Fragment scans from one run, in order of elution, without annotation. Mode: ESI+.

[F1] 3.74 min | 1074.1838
top [>70%]: [286.1749]
mid [10-30%]: [183.1481, 211.1463, 287.1786, 385.2469]
low [<10%]: [189.1198, 212.1537, 286.2745, 386.2389, 412.6638, 746.0428, 775.5083, 778.6791, 812.3846, 940.4139, 978.7910, 979.1124, 1049.2035]

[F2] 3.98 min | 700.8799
top [>70%]: [199.1817]
high [30-70%]: [227.1740]
mid [10-30%]: [71.0625, 86.0960, 110.0703, 136.0809, 155.0956, 169.1345, 181.0974, 183.1482, 200.1817, 211.1409, 266.1218, 448.2254, 449.2239, 602.0202, 622.0326, 644.0088]

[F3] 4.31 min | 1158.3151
top [>70%]: [199.1809, 227.1739]
high [30-70%]: [711.4047, 784.9472, 785.4456, 862.4798, 1143.6522, 1144.6606, 1158.3164]
mid [10-30%]: [197.1292, 243.1068, 280.1679, 298.1743, 598.3290, 814.4673, 863.4805, 870.9874, 952.5300]

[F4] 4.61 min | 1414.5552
top [>70%]: [183.1472, 211.1440, 310.2130]
high [30-70%]: [213.1603, 354.1779, 423.2937, 453.2447, 552.3140, 1414.5560]
mid [10-30%]: [185.1656, 198.1264, 226.1136, 311.2144, 395.3108, 454.2409, 553.3166, 862.4862, 1361.5037]

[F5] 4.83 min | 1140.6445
top [>70%]: [226.1180]
high [30-70%]: [183.1496, 309.1561, 323.1717, 327.1660, 354.1787, 511.2877, 624.3683]
mid [10-30%]: [199.1830, 211.1444, 226.1573, 227.1783, 355.2343, 436.2501, 440.2482, 512.2901, 1051.5884, 1052.5956]

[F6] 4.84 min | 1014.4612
top [>70%]: [226.1177]
high [30-70%]: [211.1427, 323.1717, 327.1671, 354.1766, 355.2330, 572.3321]
mid [10-30%]: [115.0852, 198.1232, 199.1825, 325.1877, 426.2364, 473.7719, 511.2864, 598.3046, 624.3683, 625.3790, 729.4024]

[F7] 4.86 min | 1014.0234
top [>70%]: [226.1168]
high [30-70%]: [183.1495, 205.1203, 211.1426, 280.1674, 355.2332, 436.2560, 511.2828, 624.3734, 862.4883]
mid [10-30%]: [101.0707, 199.1790, 227.1206, 323.1781, 327.1662, 354.1756, 448.2288, 697.3703]

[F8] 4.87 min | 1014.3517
top [>70%]: [226.1193]
high [30-70%]: [198.1231, 323.1721, 354.1784, 436.2545, 511.2870]
mid [10-30%]: [169.1335, 183.1471, 199.1810, 211.1455, 298.1805, 327.1650, 355.2321, 422.2473, 426.2306, 512.2909, 598.3073, 624.3749]

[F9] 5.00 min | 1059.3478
top [>70%]: [183.1479, 211.1436, 226.1189]
high [30-70%]: [198.1228, 324.2321, 436.2515, 511.2860, 598.3129]
mid [10-30%]: [136.0769, 138.0574, 169.1356, 309.1512, 323.1686, 422.2340, 453.2430, 470.2469, 697.3718, 889.5480]

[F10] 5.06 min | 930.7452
top [>70%]: [226.1183]
high [30-70%]: [183.1504, 211.1438]
mid [10-30%]: [198.1223, 212.1430, 226.1566, 227.1172, 245.1288, 282.1830, 323.1743, 327.1737, 354.1732, 422.2372, 436.2474, 453.2474, 507.2199, 511.2902, 566.3384]

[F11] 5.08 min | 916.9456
top [>70%]: [226.1187]
high [30-70%]: [183.1481, 211.1435]
mid [10-30%]: [110.0699, 169.1304, 197.1285, 198.1242, 217.1344, 295.1778, 323.1685, 354.1759, 436.2533, 444.2379, 511.2850, 574.8331, 583.8375, 624.3730, 753.4390]

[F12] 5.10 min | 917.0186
top [>70%]: [226.1185]
high [30-70%]: [183.1495, 211.1433, 354.1755, 624.3727, 640.3856]
mid [10-30%]: [198.1245, 212.1435, 226.1575, 245.1291, 323.1715, 327.1621, 436.2556, 440.2527, 453.2463, 511.2857, 640.8830, 697.3687]

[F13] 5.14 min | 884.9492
top [>70%]: [226.1176]
high [30-70%]: [183.1481, 211.1450]
mid [10-30%]: [115.0873, 198.1189, 205.1210, 209.0912, 217.1324, 226.1551, 227.1202, 323.1758, 339.2053, 340.1588, 354.1743, 410.2361, 448.2306, 453.2513, 624.3610]

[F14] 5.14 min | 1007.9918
top [>70%]: [226.1183]
high [30-70%]: [183.1461, 211.1431]
mid [10-30%]: [115.0897, 136.0769, 169.1334, 197.1291, 198.1293, 205.1184, 212.1439, 323.1774, 340.1639, 354.1738, 410.2367, 436.2543, 453.2430, 511.2842, 624.3680]

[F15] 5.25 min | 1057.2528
top [>70%]: [226.1195]
high [30-70%]: [183.1481, 211.1421, 436.2529]
mid [10-30%]: [115.0889, 169.1337, 197.1296, 203.1182, 207.1118, 268.1681, 282.1839, 323.1706, 339.2048, 354.1765, 367.2304, 453.2450, 507.2230, 511.2856]

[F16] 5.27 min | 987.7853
top [>70%]: [226.1180]
high [30-70%]: [183.1493, 211.1448]
mid [10-30%]: [101.0691, 115.0866, 165.1028, 197.1249, 198.1216, 233.1268, 268.1626, 323.1750, 339.2031, 354.1768, 410.2412, 436.2557, 453.2411, 624.3685, 824.4575]

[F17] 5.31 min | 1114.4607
top [>70%]: [226.1183]
high [30-70%]: [183.1480, 211.1445, 268.1649]
mid [10-30%]: [169.0958, 169.1349, 198.1213, 212.1445, 323.1693, 354.1754, 367.2392, 410.2425, 436.2551, 453.2463, 480.3133, 511.2852, 598.3058, 624.3674]

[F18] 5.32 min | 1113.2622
top [>70%]: [226.1179]
high [30-70%]: [183.1470, 211.1431]
mid [10-30%]: [169.1326, 198.1249, 268.1665, 323.1723, 339.2071, 340.1619, 354.1744, 363.1669, 367.2336, 410.2385, 436.2548, 453.2459, 572.8257, 588.2711, 624.3721]

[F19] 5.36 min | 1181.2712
top [>70%]: [226.1182]
high [30-70%]: [211.1453, 436.2553, 1143.6488]
mid [10-30%]: [169.1310, 183.1483, 226.1596, 268.1635, 323.1670, 354.1736, 367.2293, 410.2445, 453.2456, 473.2352, 578.2980, 598.3117, 636.3110, 911.5020]

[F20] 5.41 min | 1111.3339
top [>70%]: [226.1187]
high [30-70%]: [183.1482, 198.1225, 211.1425, 436.2542]
mid [10-30%]: [169.1353, 197.1271, 282.1815, 323.1668, 327.1682, 354.1786, 367.2348, 410.2416, 480.3195, 511.2906, 566.3242, 578.3273, 911.4966]

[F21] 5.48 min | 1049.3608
top [>70%]: [226.1188]
high [30-70%]: [183.1505, 198.1235, 211.1425, 436.2565]
mid [10-30%]: [110.0714, 129.1015, 136.0768, 159.0895, 240.0976, 252.1138, 323.1693, 324.2296, 339.2012, 356.1923, 410.2417, 480.3113, 624.3757]

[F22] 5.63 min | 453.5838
top [>70%]: [265.1307]
high [30-70%]: [211.0989, 247.1199]
mid [10-30%]: [130.0347, 146.9773, 149.0110, 149.9363, 167.0247, 185.0654, 229.1058, 266.1376, 283.1432, 287.1351, 303.1442, 321.1644, 413.9749]
low [<10%]: [201.0365, 257.1203]

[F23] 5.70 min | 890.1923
top [>70%]: [269.1715, 644.0139]
mid [10-30%]: [226.1169, 270.1747]
low [<10%]: [172.1165, 185.1770, 193.1003, 211.1410, 454.0756, 460.7856, 477.0403, 562.8499, 645.0320, 646.0199, 665.4890, 732.4506, 830.9274, 885.4204]

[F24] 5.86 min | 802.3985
top [>70%]: [337.2731]
high [30-70%]: [220.0351]
mid [10-30%]: [338.2788]
low [<10%]: [268.0567, 286.0652, 437.1965, 466.1246, 556.3116, 557.3124]

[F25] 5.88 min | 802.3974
top [>70%]: [337.2737]
high [30-70%]: [220.0380]
mid [10-30%]: [338.2763]
low [<10%]: [109.0995, 268.0586, 556.2968, 557.3146, 604.3282]

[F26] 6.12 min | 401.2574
top [>70%]: [265.1323]
high [30-70%]: [247.1211]
mid [10-30%]: [211.0966, 229.1102, 283.1396]
low [<10%]: [248.1277, 249.1588, 266.1323]

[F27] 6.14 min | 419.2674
top [>70%]: [247.1216, 265.1322]
mid [10-30%]: [211.1014, 229.1107, 283.1424]
low [<10%]: [266.1372]

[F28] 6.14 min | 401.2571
top [>70%]: [265.1320]
high [30-70%]: [247.1227]
mid [10-30%]: [211.1004, 229.1130, 266.1341, 283.1395]
low [<10%]: [145.0160, 211.1478, 246.9207, 247.0810, 248.1189, 249.1600, 286.9715, 288.1432, 309.1752, 355.9692, 361.0264, 385.2811]

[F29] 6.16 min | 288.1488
top [>70%]: [265.1328]
high [30-70%]: [247.1219]
mid [10-30%]: [211.1048, 229.1112]
low [<10%]: [153.0149, 163.0078, 167.0216, 169.1451, 185.0320, 187.0649, 195.1333, 204.9933, 212.1023, 217.0974, 239.9799, 267.1376, 283.1482, 285.0975]

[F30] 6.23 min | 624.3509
top [>70%]: [622.0284]
mid [10-30%]: [540.0052]
low [<10%]: [337.2737, 393.9717, 477.9895, 558.0180]

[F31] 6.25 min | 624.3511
top [>70%]: [622.0285]
mid [10-30%]: [540.0063]
low [<10%]: [477.9894, 558.0165]

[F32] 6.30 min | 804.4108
top [>70%]: [339.2874]
high [30-70%]: [558.3220]
mid [10-30%]: [122.0561, 152.0694, 220.0355, 340.2993, 540.3075]
low [<10%]: [141.0742, 152.0921, 311.1277, 340.3316, 350.1440, 559.3280, 588.3365, 606.3310, 640.3873, 710.6541, 768.3909]

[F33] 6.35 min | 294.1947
top [>70%]: [275.1529]
high [30-70%]: [149.0097, 167.0232, 223.0485]
mid [10-30%]: [131.0016, 239.1295, 257.1423, 276.1553]
low [<10%]: [95.0457, 95.0875, 112.0302, 131.0312, 191.0287, 193.0603, 193.1208, 221.1124, 228.9795, 240.1406]

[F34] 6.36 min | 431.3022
top [>70%]: [223.0482]
high [30-70%]: [112.0273, 149.0134, 167.0217, 203.1107, 275.1531]
mid [10-30%]: [121.0315, 131.0027, 185.0332, 239.1300, 257.1460, 293.1638, 294.1984, 331.1769, 349.1954]
low [<10%]: [329.2022, 332.1887, 350.1929]

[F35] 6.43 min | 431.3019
top [>70%]: [223.0493]
high [30-70%]: [131.0009, 149.0131, 167.0232, 203.1110, 275.1542, 293.1621, 331.1785, 349.1887]
mid [10-30%]: [112.0271, 239.1334, 257.1425, 276.1575, 294.1929, 350.1918]
low [<10%]: [224.0514, 258.2156, 313.1706]

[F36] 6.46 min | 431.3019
top [>70%]: [223.0492, 275.1526, 349.1900]
high [30-70%]: [149.0126, 167.0222, 203.1120, 257.1422, 294.1938, 331.1791]
mid [10-30%]: [112.0274, 131.0012, 212.1153, 239.1305, 257.2138, 276.1548, 293.1625, 294.6946, 332.1818]

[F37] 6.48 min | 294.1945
top [>70%]: [275.1526]
high [30-70%]: [149.0116, 167.0228, 257.1420]
mid [10-30%]: [131.0006, 223.0487, 239.1359, 258.1451]
low [<10%]: [84.9598, 85.1014, 105.0684, 112.9909, 168.0251, 183.1228, 191.9625, 219.1989, 240.1353, 276.1573]

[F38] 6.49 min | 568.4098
top [>70%]: [297.2033]
mid [10-30%]: [203.1117, 294.1949, 331.1781]
low [<10%]: [223.0486, 275.1543, 294.6954, 298.2069, 349.1871]

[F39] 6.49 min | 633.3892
top [>70%]: [275.1523]
high [30-70%]: [293.1618, 331.1757, 359.1729, 377.1857]
mid [10-30%]: [239.1340, 257.1419, 276.1611, 313.1658, 349.1899, 513.3492]
low [<10%]: [294.1675, 311.1789, 332.1758, 360.1739, 378.1833, 514.3555, 622.0260]

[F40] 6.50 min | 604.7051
top [>70%]: [239.1311, 257.1422, 275.1515]
high [30-70%]: [276.1566, 313.1749]
mid [10-30%]: [142.9489, 229.1074, 257.2081, 293.1617, 294.1608, 313.2619, 314.1737, 328.1565, 329.1499, 329.2104, 331.1783, 503.1669, 511.3263]

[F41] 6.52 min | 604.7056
top [>70%]: [275.1523]
high [30-70%]: [257.1454, 293.1610, 313.1679]
mid [10-30%]: [174.0067, 192.1118, 203.1133, 239.1325, 279.1442, 291.1180, 303.1635, 304.1540, 311.1730, 320.6706, 328.1426, 328.1682, 329.2090, 331.1791]

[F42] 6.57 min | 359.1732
top [>70%]: [275.1530]
high [30-70%]: [293.1601]
mid [10-30%]: [149.0137, 167.0250, 239.1314, 257.1447, 276.1635, 323.2409]
low [<10%]: [151.0458, 158.9798, 194.0726, 203.0936, 212.2130, 240.1424, 264.9802, 270.9282, 294.1710, 357.2665]

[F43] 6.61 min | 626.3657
top [>70%]: [623.0292]
mid [10-30%]: [339.2847, 541.0062, 624.0297]
low [<10%]: [234.0510, 275.1509, 293.1604, 540.0054, 622.0262]

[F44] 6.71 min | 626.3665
top [>70%]: [623.0308]
high [30-70%]: [624.0302]
mid [10-30%]: [541.0082]
low [<10%]: [172.0958, 234.0507, 339.2939, 476.9907, 478.9895, 622.0324]

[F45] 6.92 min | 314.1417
top [>70%]: [275.1535]
high [30-70%]: [293.1631]
mid [10-30%]: [239.1322, 257.1443, 276.1595]
low [<10%]: [150.0582, 240.1283, 253.0875, 256.1037, 258.1474, 291.1211, 311.1758]

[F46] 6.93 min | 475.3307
top [>70%]: [275.1526]
high [30-70%]: [293.1628]
mid [10-30%]: [257.1412, 276.1554]
low [<10%]: [239.1327]

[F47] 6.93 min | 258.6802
top [>70%]: [257.1395]
high [30-70%]: [239.1345]
mid [10-30%]: [78.0325, 86.9773, 123.0221, 131.0006, 167.0584, 173.1341, 184.0931, 186.1229, 187.0632, 187.9911, 240.1341, 257.1668]

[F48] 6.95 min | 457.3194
top [>70%]: [275.1524]
high [30-70%]: [293.1623]
mid [10-30%]: [239.1315, 257.1419, 276.1558]
low [<10%]: [258.1446, 277.1855, 294.1674, 311.1718]

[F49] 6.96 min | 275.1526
top [>70%]: [275.1524]
mid [10-30%]: [239.1328, 257.1409]
low [<10%]: [102.9784, 128.9902, 165.0051, 168.0954, 205.0727, 223.1489, 240.1349, 258.1503, 273.1830]

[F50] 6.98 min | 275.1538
top [>70%]: [275.1532]
mid [10-30%]: [239.1310, 257.1430]
low [<10%]: [84.9572, 169.0526, 173.0527, 205.0440, 223.0801, 223.1618, 226.1301, 227.1083, 240.1370, 258.1417]

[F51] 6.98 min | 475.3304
top [>70%]: [275.1526]
high [30-70%]: [293.1656]
mid [10-30%]: [239.1294, 257.1426, 276.1576]

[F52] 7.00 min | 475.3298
top [>70%]: [275.1530]
high [30-70%]: [293.1640]
mid [10-30%]: [239.1306, 257.1426, 276.1555]
low [<10%]: [294.1697]

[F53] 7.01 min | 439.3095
top [>70%]: [275.1524]
high [30-70%]: [293.1633]
mid [10-30%]: [239.1314, 257.1424, 276.1523]

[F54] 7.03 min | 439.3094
top [>70%]: [275.1527]
high [30-70%]: [293.1637]
mid [10-30%]: [239.1292, 257.1426, 276.1559]

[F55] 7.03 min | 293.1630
top [>70%]: [275.1523]
high [30-70%]: [293.1628]
mid [10-30%]: [239.1299, 257.1407]
low [<10%]: [276.1566]

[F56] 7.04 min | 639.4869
top [>70%]: [275.1524]
high [30-70%]: [293.1627]
mid [10-30%]: [257.1427, 276.1546, 294.1690]
low [<10%]: [239.1307, 277.1603, 311.1783, 341.2066, 343.2144, 457.3145, 458.3294, 475.3356]

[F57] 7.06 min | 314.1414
top [>70%]: [275.1527]
high [30-70%]: [257.1404, 293.1653]
mid [10-30%]: [239.1297, 276.1567, 311.1781]
low [<10%]: [85.0663, 105.0355, 116.9733, 119.0879, 149.0267, 149.0605, 240.1316, 256.1005, 269.0830, 271.0994, 277.1668, 309.1351]

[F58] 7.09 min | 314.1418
top [>70%]: [275.1527]
high [30-70%]: [293.1652]
mid [10-30%]: [239.1343, 257.1424]
low [<10%]: [105.0321, 109.0683, 112.9902, 133.0425, 153.0256, 162.9658, 170.0507, 203.0503, 258.1456, 265.1308, 273.1215, 276.1601, 279.1447, 285.1798]

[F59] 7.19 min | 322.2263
top [>70%]: [303.1838]
high [30-70%]: [167.0225, 223.0493, 285.1726]
mid [10-30%]: [112.0276, 131.0015, 134.9955, 149.0134, 267.1626, 283.1573, 285.2460, 301.1688, 304.1884]
low [<10%]: [95.0870, 123.1227, 150.0142, 237.0527, 299.1292]

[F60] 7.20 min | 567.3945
top [>70%]: [303.1831]
high [30-70%]: [301.1669, 321.1930]
mid [10-30%]: [267.1645, 283.1594, 285.1711, 304.1843, 567.3861]
low [<10%]: [109.0999, 232.1028, 265.1492, 285.2501, 286.1743, 322.2021, 326.2332, 359.2045, 459.2075, 535.3823]

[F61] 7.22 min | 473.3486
top [>70%]: [223.0489, 303.1847, 359.2095]
high [30-70%]: [167.0231, 217.1269, 285.1724, 322.2272, 377.2217]
mid [10-30%]: [112.0277, 131.0009, 149.0125, 211.2062, 267.1632, 285.2446, 304.1879, 321.1949, 322.7249, 323.2319]

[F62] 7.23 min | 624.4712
top [>70%]: [325.2347]
high [30-70%]: [322.2259, 622.0282]
mid [10-30%]: [217.1272, 322.7279, 359.2107]
low [<10%]: [223.0486, 226.1316, 303.1850, 323.2285, 326.2375, 377.2217, 540.0047]

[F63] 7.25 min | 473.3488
top [>70%]: [223.0505, 303.1831, 359.2099]
high [30-70%]: [167.0220, 217.1268, 322.2266, 377.2210]
mid [10-30%]: [112.0289, 131.0016, 149.0110, 211.2088, 267.1620, 285.1754, 285.2421, 304.1897, 322.7303]
low [<10%]: [226.1386, 321.1967]

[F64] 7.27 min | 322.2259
top [>70%]: [303.1832]
high [30-70%]: [149.0115, 167.0225, 285.1736]
mid [10-30%]: [112.0269, 131.0001, 223.0505, 267.1637]
low [<10%]: [109.1063, 111.1160, 150.0135, 163.0287, 217.1235, 279.1060, 281.1260, 293.1664, 301.1562, 304.1901]

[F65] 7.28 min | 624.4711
top [>70%]: [622.0284]
high [30-70%]: [325.2348]
mid [10-30%]: [540.0059]
low [<10%]: [322.2259, 322.7270, 477.9901]

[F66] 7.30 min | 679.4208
top [>70%]: [303.1851]
high [30-70%]: [359.2117]
mid [10-30%]: [285.1743, 321.1969, 341.2027, 375.2495, 377.2185, 569.4102, 570.4089]
low [<10%]: [184.0732, 267.1669, 342.2022, 376.2555, 377.1825, 551.3954, 587.4205]

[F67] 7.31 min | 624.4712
top [>70%]: [622.0288]
high [30-70%]: [325.2345]
mid [10-30%]: [540.0055]
low [<10%]: [322.2256, 477.9898]

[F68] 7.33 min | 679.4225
top [>70%]: [303.1840]
high [30-70%]: [285.1736, 359.2079]
mid [10-30%]: [304.1877, 321.1947, 341.1999, 375.2511, 377.2210, 569.4089]
low [<10%]: [267.1655, 351.2491, 360.2129, 377.1814, 378.2186, 397.1870, 551.4090, 570.4149, 587.4240]

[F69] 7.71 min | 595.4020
top [>70%]: [317.1785, 335.1895]
mid [10-30%]: [318.1823, 336.1921]

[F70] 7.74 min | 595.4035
top [>70%]: [317.1797, 335.1894]
mid [10-30%]: [318.1802, 336.1927]
low [<10%]: [301.2005, 337.1989]

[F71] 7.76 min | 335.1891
top [>70%]: [317.1786, 335.1888]
mid [10-30%]: [140.9858, 167.0161, 168.9798, 169.0142, 170.9932, 174.9919, 176.9838, 177.0213, 188.9794, 189.0048, 189.0364, 213.0331, 239.0428, 255.0833, 318.1866]
low [<10%]: [200.9708]

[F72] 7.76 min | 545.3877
top [>70%]: [317.1780, 335.1904]
mid [10-30%]: [318.1795, 336.1947]

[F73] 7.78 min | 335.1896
top [>70%]: [317.1778, 335.1905]
high [30-70%]: [189.0069]
mid [10-30%]: [128.9917, 140.9863, 142.9963, 146.9916, 149.0093, 170.9796, 171.0325, 174.9950, 176.9851, 182.9951, 185.0119, 245.1041, 318.1847, 333.1531]
low [<10%]: [167.0051]

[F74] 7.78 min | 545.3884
top [>70%]: [317.1785, 335.1898]
mid [10-30%]: [318.1822, 336.1934]
low [<10%]: [301.1967, 319.1804]

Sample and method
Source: Homo sapiens
Instrument: maXis
Study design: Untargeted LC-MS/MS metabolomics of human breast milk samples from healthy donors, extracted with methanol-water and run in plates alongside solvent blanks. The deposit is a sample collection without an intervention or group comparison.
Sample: method: positive ESI, C18 RP-UPLC, maXis Impact, 5 uL injection; extract: methanol-water (4:1); clinical group: healthy; material: breast milk
MassIVE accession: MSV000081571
